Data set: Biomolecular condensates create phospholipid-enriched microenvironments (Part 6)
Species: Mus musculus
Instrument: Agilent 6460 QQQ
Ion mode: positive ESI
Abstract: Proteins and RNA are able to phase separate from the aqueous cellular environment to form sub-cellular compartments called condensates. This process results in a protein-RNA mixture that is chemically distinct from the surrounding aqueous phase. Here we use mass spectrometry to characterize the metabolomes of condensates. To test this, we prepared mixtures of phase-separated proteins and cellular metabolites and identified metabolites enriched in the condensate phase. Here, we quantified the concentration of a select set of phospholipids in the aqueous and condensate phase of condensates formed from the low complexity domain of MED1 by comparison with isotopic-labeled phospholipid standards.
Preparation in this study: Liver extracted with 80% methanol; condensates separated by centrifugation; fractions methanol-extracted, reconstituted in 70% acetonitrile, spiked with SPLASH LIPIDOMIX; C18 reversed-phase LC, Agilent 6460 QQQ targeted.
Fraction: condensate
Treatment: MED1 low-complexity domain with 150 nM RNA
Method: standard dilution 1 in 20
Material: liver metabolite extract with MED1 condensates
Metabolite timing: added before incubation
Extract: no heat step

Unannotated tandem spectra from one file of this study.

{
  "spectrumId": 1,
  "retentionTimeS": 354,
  "mz": [184.1000],
  "i": [100]
}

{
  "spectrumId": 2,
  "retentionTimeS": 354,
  "mz": [551.5000],
  "i": [100]
}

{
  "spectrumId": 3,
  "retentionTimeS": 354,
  "mz": [549.5000],
  "i": [100]
}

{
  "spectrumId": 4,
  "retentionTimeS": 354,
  "mz": [184.1000],
  "i": [100]
}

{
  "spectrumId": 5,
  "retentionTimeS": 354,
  "mz": [346.3000],
  "i": [100]
}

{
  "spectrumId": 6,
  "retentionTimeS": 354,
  "mz": [649.5000],
  "i": [100]
}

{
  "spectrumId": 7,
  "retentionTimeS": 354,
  "mz": [184.1000],
  "i": [100]
}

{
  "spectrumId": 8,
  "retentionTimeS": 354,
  "mz": [627.5000],
  "i": [100]
}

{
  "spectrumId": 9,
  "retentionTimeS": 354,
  "mz": [625.5000],
  "i": [100]
}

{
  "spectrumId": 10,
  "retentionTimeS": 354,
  "mz": [623.5000],
  "i": [100]
}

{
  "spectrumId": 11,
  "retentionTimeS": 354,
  "mz": [570.6000],
  "i": [100]
}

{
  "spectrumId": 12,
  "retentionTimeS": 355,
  "mz": [184.1000],
  "i": [100]
}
